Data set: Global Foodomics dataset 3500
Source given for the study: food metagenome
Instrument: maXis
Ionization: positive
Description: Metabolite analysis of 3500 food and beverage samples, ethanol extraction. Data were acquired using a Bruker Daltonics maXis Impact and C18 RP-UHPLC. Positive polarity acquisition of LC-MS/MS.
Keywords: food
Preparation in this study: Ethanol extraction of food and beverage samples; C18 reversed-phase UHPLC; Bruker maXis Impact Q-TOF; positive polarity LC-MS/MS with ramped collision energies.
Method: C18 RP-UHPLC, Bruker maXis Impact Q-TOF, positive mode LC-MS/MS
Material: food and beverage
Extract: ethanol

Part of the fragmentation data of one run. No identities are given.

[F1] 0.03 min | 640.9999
[
582.015 / 340
602.025 / 999
603.020 / 481
]

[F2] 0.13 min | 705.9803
[
84.962 / 48
602.028 / 171
603.018 / 97
622.044 / 54
644.009 / 999
645.018 / 113
646.017 / 61
685.958 / 49
705.974 / 288
]

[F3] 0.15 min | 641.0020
[
280.474 / 207
602.020 / 999
603.045 / 200
]

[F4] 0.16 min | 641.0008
[
602.017 / 999
603.028 / 515
]

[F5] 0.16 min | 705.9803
[
582.011 / 71
602.020 / 231
622.032 / 53
644.010 / 999
645.015 / 270
686.989 / 42
705.983 / 389
]

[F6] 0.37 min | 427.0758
[
158.999 / 114
170.995 / 164
185.012 / 196
189.008 / 190
201.007 / 261
213.008 / 94
261.029 / 999
279.038 / 574
321.048 / 111
365.105 / 154
]

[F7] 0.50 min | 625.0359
[
393.971 / 22
413.977 / 17
455.989 / 20
475.994 / 24
477.988 / 41
540.006 / 115
541.010 / 16
558.016 / 38
622.029 / 999
623.031 / 179
]

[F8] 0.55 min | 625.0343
[
393.970 / 24
415.973 / 17
455.987 / 24
475.994 / 27
477.990 / 46
540.006 / 119
541.010 / 16
558.018 / 35
622.029 / 999
623.031 / 178
]

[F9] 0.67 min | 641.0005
[
602.016 / 999
603.025 / 162
]

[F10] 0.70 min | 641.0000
[
267.651 / 193
602.023 / 999
]

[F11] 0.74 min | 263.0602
[
100.991 / 419
128.986 / 999
146.995 / 462
165.007 / 373
173.011 / 783
191.022 / 701
209.035 / 270
219.017 / 597
237.027 / 592
255.038 / 299
]

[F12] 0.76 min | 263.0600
[
100.991 / 394
128.986 / 999
146.997 / 436
165.007 / 365
173.013 / 702
183.017 / 260
191.022 / 536
209.034 / 451
219.018 / 567
237.027 / 699
]

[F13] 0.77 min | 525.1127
[
173.013 / 236
191.023 / 255
209.033 / 140
219.018 / 711
237.029 / 999
255.040 / 449
263.044 / 191
291.038 / 552
309.049 / 668
363.057 / 156
]

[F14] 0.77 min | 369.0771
[
135.003 / 999
136.006 / 41
153.014 / 35
177.033 / 34
179.030 / 127
197.039 / 86
205.029 / 225
207.023 / 866
223.040 / 51
225.032 / 37
]

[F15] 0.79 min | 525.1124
[
173.012 / 190
191.023 / 161
209.033 / 159
219.018 / 614
237.028 / 999
255.040 / 312
263.044 / 196
291.038 / 367
309.050 / 442
363.058 / 142
]

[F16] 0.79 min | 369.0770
[
135.003 / 999
136.007 / 61
153.013 / 94
177.034 / 46
179.031 / 261
197.040 / 70
205.028 / 254
207.024 / 823
208.030 / 45
223.040 / 57
]

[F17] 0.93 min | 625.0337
[
393.971 / 22
413.978 / 16
415.974 / 16
455.988 / 22
475.995 / 24
477.990 / 38
540.006 / 112
558.016 / 34
622.029 / 999
623.032 / 176
]

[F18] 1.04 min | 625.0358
[
393.971 / 25
413.977 / 14
455.987 / 20
475.994 / 22
477.989 / 36
540.006 / 105
541.009 / 13
558.016 / 34
622.029 / 999
623.032 / 169
]

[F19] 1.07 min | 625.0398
[
393.971 / 22
413.978 / 14
415.973 / 14
455.986 / 20
475.994 / 25
477.989 / 43
540.006 / 110
558.018 / 38
622.029 / 999
623.032 / 164
]

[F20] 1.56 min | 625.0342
[
393.971 / 25
415.972 / 16
455.989 / 22
475.994 / 25
477.989 / 41
540.006 / 113
541.008 / 17
558.016 / 38
622.029 / 999
623.031 / 168
]

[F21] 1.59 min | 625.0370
[
393.971 / 26
415.973 / 16
455.988 / 22
475.993 / 25
477.989 / 44
540.007 / 118
541.008 / 17
558.016 / 37
622.029 / 999
623.032 / 172
]

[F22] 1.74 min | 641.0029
[
602.021 / 999
622.037 / 264
]

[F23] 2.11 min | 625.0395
[
393.970 / 21
413.977 / 14
455.988 / 22
475.992 / 24
477.990 / 42
540.006 / 111
541.007 / 16
558.017 / 40
622.029 / 999
623.032 / 178
]

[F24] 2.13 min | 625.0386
[
393.971 / 24
415.972 / 17
455.987 / 21
475.995 / 25
477.989 / 43
540.006 / 115
541.008 / 14
558.017 / 35
622.029 / 999
623.031 / 177
]

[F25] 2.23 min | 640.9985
[
186.961 / 349
602.022 / 999
]

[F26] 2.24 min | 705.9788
[
135.003 / 50
350.892 / 48
602.023 / 249
622.026 / 97
644.008 / 999
645.007 / 58
685.975 / 69
705.976 / 333
]

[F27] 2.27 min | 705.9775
[
602.022 / 169
644.011 / 999
645.015 / 163
685.972 / 50
705.979 / 330
]

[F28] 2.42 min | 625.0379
[
393.971 / 26
415.974 / 16
455.988 / 21
475.994 / 24
477.989 / 43
540.006 / 111
541.007 / 16
558.017 / 36
622.029 / 999
623.032 / 174
]

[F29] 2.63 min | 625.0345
[
393.970 / 24
413.979 / 16
415.973 / 17
455.988 / 23
475.994 / 23
477.989 / 41
540.006 / 113
558.017 / 39
622.029 / 999
623.032 / 169
]

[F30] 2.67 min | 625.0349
[
393.970 / 24
415.972 / 16
455.988 / 20
475.994 / 23
477.989 / 41
540.006 / 111
541.009 / 15
558.017 / 39
622.029 / 999
623.032 / 183
]

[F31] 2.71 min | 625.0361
[
393.972 / 23
413.976 / 14
415.973 / 15
455.988 / 19
475.993 / 21
477.989 / 37
540.006 / 110
558.016 / 34
622.029 / 999
623.032 / 168
]

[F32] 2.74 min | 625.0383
[
393.970 / 21
415.972 / 14
455.988 / 20
475.995 / 23
477.990 / 43
540.006 / 105
541.010 / 15
558.017 / 34
622.029 / 999
623.032 / 169
]

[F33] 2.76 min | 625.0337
[
393.971 / 22
413.977 / 15
455.988 / 19
475.992 / 23
477.988 / 42
540.006 / 109
541.010 / 15
558.016 / 36
622.029 / 999
623.031 / 177
]

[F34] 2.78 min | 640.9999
[
562.011 / 155
602.022 / 999
603.036 / 167
]

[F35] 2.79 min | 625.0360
[
393.971 / 22
415.973 / 17
455.988 / 21
475.994 / 23
477.989 / 44
540.006 / 106
541.008 / 17
558.017 / 30
622.029 / 999
623.031 / 178
]

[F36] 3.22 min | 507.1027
[
173.012 / 390
191.023 / 344
217.040 / 263
219.017 / 295
237.028 / 407
263.044 / 286
273.028 / 401
291.039 / 778
309.050 / 737
363.060 / 999
]

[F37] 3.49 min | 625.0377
[
331.955 / 16
393.971 / 25
415.972 / 17
455.987 / 22
475.994 / 25
477.990 / 41
540.005 / 117
558.017 / 40
622.028 / 999
623.031 / 173
]

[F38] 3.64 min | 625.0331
[
393.971 / 28
415.973 / 17
455.989 / 21
475.994 / 24
477.990 / 43
540.006 / 114
541.009 / 18
558.017 / 37
622.029 / 999
623.031 / 166
]

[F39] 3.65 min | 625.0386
[
393.971 / 23
413.977 / 15
455.987 / 20
475.994 / 22
477.990 / 42
540.006 / 110
541.008 / 15
558.017 / 34
622.029 / 999
623.031 / 171
]

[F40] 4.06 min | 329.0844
[
257.063 / 798
258.067 / 31
329.085 / 999
]

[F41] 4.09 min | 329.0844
[
185.042 / 57
239.056 / 43
257.064 / 999
258.066 / 42
329.085 / 853
]

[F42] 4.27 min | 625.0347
[
331.954 / 14
393.970 / 24
455.987 / 21
475.993 / 22
477.989 / 41
540.006 / 109
541.010 / 14
558.017 / 36
622.029 / 999
623.032 / 175
]

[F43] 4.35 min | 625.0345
[
393.970 / 23
413.979 / 16
455.988 / 21
475.993 / 24
477.990 / 40
540.006 / 109
541.008 / 16
558.017 / 38
622.029 / 999
623.032 / 170
]

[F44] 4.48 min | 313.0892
[
92.050 / 96
108.045 / 244
141.053 / 83
154.061 / 76
156.012 / 292
156.076 / 999
157.079 / 101
218.024 / 104
245.103 / 118
311.080 / 291
]

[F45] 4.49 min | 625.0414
[
393.971 / 23
413.977 / 18
415.973 / 17
455.987 / 20
475.994 / 25
477.990 / 42
540.006 / 119
558.016 / 40
622.029 / 999
623.032 / 173
]

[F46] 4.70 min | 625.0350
[
393.971 / 27
413.976 / 16
415.971 / 15
455.988 / 19
475.994 / 26
477.989 / 39
540.006 / 115
558.018 / 34
622.029 / 999
623.032 / 176
]

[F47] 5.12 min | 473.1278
[
257.069 / 80
311.073 / 57
329.083 / 298
330.094 / 50
401.104 / 737
402.108 / 115
473.125 / 999
]

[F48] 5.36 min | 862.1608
[
135.000 / 34
241.142 / 999
242.144 / 144
644.011 / 914
645.016 / 171
]

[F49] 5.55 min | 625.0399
[
393.970 / 24
413.978 / 16
455.987 / 20
475.993 / 23
477.990 / 42
540.006 / 106
541.008 / 17
558.017 / 33
622.029 / 999
623.031 / 176
]

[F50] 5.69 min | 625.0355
[
393.970 / 25
415.974 / 14
455.987 / 19
475.995 / 23
477.990 / 41
540.006 / 112
541.008 / 15
558.017 / 37
622.029 / 999
623.031 / 168
]

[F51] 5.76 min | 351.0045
[
270.473 / 999
276.488 / 494
288.481 / 633
297.489 / 494
]

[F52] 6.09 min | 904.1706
[
135.000 / 54
158.964 / 43
283.151 / 999
284.155 / 163
644.012 / 298
645.023 / 100
]

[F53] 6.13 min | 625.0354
[
393.972 / 24
413.978 / 18
415.973 / 15
455.987 / 19
475.994 / 21
477.989 / 42
540.006 / 107
558.015 / 35
622.029 / 999
623.032 / 170
]

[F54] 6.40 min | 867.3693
[
132.988 / 10
437.193 / 62
438.192 / 13
453.168 / 999
454.171 / 264
455.171 / 104
456.175 / 18
]

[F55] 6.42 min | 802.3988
[
152.070 / 35
181.086 / 44
206.105 / 44
220.036 / 403
337.275 / 999
338.276 / 259
339.280 / 70
437.192 / 99
448.130 / 46
556.301 / 160
]

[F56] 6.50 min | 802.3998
[
152.073 / 140
220.036 / 190
337.275 / 999
338.277 / 165
538.292 / 283
556.303 / 969
557.308 / 316
586.318 / 98
604.327 / 116
802.397 / 162
]

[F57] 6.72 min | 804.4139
[
152.069 / 57
220.036 / 270
221.041 / 36
250.051 / 43
339.290 / 999
340.294 / 327
558.320 / 148
559.316 / 72
606.345 / 34
768.391 / 34
]

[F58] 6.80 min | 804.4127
[
152.070 / 244
220.035 / 113
339.289 / 786
340.292 / 140
540.308 / 203
558.318 / 999
559.325 / 288
588.329 / 193
606.340 / 160
804.411 / 111
]

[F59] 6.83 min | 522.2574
[
104.108 / 54
125.001 / 66
167.979 / 74
184.073 / 999
185.076 / 112
461.207 / 282
462.210 / 69
481.231 / 255
520.335 / 89
522.260 / 153
]

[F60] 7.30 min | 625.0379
[
393.971 / 27
413.976 / 15
415.973 / 15
455.987 / 20
475.994 / 25
477.990 / 39
540.007 / 114
558.017 / 37
622.029 / 999
623.032 / 170
]
